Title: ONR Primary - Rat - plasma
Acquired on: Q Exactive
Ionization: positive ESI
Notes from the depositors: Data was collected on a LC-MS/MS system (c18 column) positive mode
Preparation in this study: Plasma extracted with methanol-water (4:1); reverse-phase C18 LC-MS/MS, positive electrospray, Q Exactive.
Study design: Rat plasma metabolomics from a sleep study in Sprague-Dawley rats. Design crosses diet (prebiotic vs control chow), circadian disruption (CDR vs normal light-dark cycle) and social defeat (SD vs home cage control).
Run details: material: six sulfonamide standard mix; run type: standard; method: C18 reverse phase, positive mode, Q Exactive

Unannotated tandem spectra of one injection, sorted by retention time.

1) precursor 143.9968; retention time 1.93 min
56.9652 2
78.9971 4
84.9598 100
97.0076 15
102.0130 4
102.9482 2
102.9703 24
116.9655 1
120.0236 42
120.9808 10
121.9661 5
122.0192 60

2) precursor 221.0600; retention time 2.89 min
107.0605 2
108.0682 4
159.0792 1
169.0634 1
170.0716 1
185.0822 17
186.0900 47
187.0932 2
221.0590 100

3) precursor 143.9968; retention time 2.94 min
56.9652 2
60.9582 2
62.9295 2
78.9972 5
79.0180 7
84.9598 100
97.0076 25
102.0129 4
102.9703 26
120.0236 60
120.9809 10
121.0275 2
121.9663 18
122.0192 95

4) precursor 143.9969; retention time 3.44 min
56.9653 2
60.9581 5
62.9295 6
78.9973 2
79.0181 9
84.9599 81
88.0234 6
97.0076 22
102.0130 3
102.9704 23
120.0237 56
120.9807 11
121.9662 22
122.0193 100

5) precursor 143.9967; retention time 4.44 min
56.9651 2
60.9580 5
62.9293 7
78.9970 5
79.0180 17
84.9598 71
88.0232 13
97.0077 23
102.9702 15
120.0235 43
120.9648 2
120.9807 8
121.9661 33
122.0191 100

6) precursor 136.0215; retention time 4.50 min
63.8989 1
121.0882 6
136.0215 100

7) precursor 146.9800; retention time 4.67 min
56.0311 2
64.9277 16
97.0075 2
105.9539 3
122.0191 3
123.0226 4
123.9644 100
124.0149 23
128.9505 3
130.0282 3

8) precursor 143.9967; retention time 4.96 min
56.9652 4
60.9580 7
62.9294 20
79.0180 15
84.9598 45
88.0231 13
97.0077 13
102.9702 13
103.9553 10
120.0235 25
120.9647 7
120.9808 5
121.9661 100
122.0191 73

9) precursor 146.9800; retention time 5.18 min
64.9276 23
97.0080 2
105.9536 9
121.9661 2
122.0191 5
122.9694 2
123.0227 3
123.9644 100
124.0147 19
130.0288 2
142.0253 2
146.9805 2

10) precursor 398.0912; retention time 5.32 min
258.0806 5
276.0902 20
292.0851 2
294.1008 5
298.0740 14
316.0853 72
317.0880 4
328.0846 7
334.0962 23
346.0958 8
360.0756 8
370.0605 16
388.0695 4
398.0909 100

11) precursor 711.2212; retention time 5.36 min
114.9339 2
276.0899 4
316.0858 13
321.1511 2
398.0908 100
399.0962 3
416.1023 29
433.4218 2
613.8711 3

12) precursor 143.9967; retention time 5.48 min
56.9652 3
60.9580 6
62.9294 17
79.0181 12
84.9598 43
88.0233 9
97.0076 14
102.9704 11
103.9554 13
120.0234 19
120.9648 7
120.9806 2
121.9661 100
122.0192 70

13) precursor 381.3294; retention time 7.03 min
111.9206 5
120.9074 5
129.0477 24
145.0428 20
173.8513 7
381.3295 100

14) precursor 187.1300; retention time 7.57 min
62.0671 7
79.8990 8
83.0857 12
88.0216 100
122.9646 64
145.9797 16

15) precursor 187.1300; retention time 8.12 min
51.9697 7
57.9134 8
88.0216 100
115.0664 10
122.9641 66

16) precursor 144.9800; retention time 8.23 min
62.9294 21
80.9395 1
103.9555 10
121.9661 100
122.9705 1
144.9821 4

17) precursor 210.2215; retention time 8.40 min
70.9578 3
83.0854 5
88.9684 5
109.0773 4
119.9569 17
128.9505 68
146.9613 51
152.0064 5
169.9790 5
187.9983 4
210.2216 100

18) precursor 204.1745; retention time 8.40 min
72.9373 7
90.9476 5
112.9668 5
113.9636 100
130.9775 3
131.9741 50
154.9901 10
187.1479 1
204.1746 30

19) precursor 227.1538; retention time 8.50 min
61.9804 2
90.9766 42
140.9444 2
148.9770 2
227.1540 100

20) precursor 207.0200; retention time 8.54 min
80.9479 12
84.9457 1
113.9635 5
114.9662 2
115.9640 100
116.9723 5
131.9749 1
132.9750 2
133.9745 37
148.1121 6
149.1162 1
156.9910 2
165.9910 6
184.0012 11

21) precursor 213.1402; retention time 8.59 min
83.0856 2
88.0757 7
89.9063 1
90.9032 10
129.0478 5
130.9327 2
131.9298 40
145.0426 8
148.9436 5
149.9404 100
167.9511 5
172.9563 6
195.1308 2
213.1399 40

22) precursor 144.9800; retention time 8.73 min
62.9294 20
80.9395 1
103.9555 10
121.9661 100
122.9697 1
144.9820 3

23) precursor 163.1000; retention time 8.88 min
66.0688 2
72.9374 26
90.9476 11
105.0334 10
112.9669 3
113.9636 100
131.9742 49
133.9557 3
136.0869 3
140.9723 4
163.0975 52

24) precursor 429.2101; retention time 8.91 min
80.9480 7
317.0852 58
321.6834 4
429.2104 100

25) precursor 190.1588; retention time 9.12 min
50.9935 3
104.0081 5
144.1051 4
148.0872 7
149.0234 51
190.1587 100

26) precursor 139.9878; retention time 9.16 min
56.9427 2
57.9352 18
72.9374 5
74.0967 3
75.9457 1
83.0856 6
84.0809 2
90.9476 2
98.9612 6
113.9637 3
116.9719 100
123.1169 2
131.9742 1
139.9877 5

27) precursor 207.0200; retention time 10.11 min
115.9640 100
116.9723 3
133.9746 37
138.9796 2
156.9910 2
165.9911 12
184.0014 17

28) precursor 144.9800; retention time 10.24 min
62.9295 14
103.9555 11
120.9647 2
121.9661 100
144.9817 2

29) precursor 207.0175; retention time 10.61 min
74.9378 1
111.0293 2
115.9640 100
116.9718 7
133.9746 39
156.9910 3
165.9911 8
184.0016 12

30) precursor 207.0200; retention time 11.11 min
71.0157 2
72.0126 2
94.0353 2
115.9640 100
116.9716 4
133.9746 48
165.9910 3
184.0019 14

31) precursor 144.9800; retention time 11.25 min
62.9295 18
95.8828 2
103.9553 13
120.9648 2
121.9660 100
130.9065 1
144.9830 3

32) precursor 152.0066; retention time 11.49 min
78.9991 5
88.0043 100
89.0019 16
97.0095 49
98.0074 6
100.0138 22
106.0150 7
111.0204 7
115.9638 13
133.9751 11
138.9796 7

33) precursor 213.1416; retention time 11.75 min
90.9033 9
129.0477 25
131.0273 5
131.9298 35
145.0428 41
147.0219 3
149.9405 83
167.9512 8
169.1852 2
170.1896 3
179.0995 9
195.1311 21
197.1101 9
213.1418 100
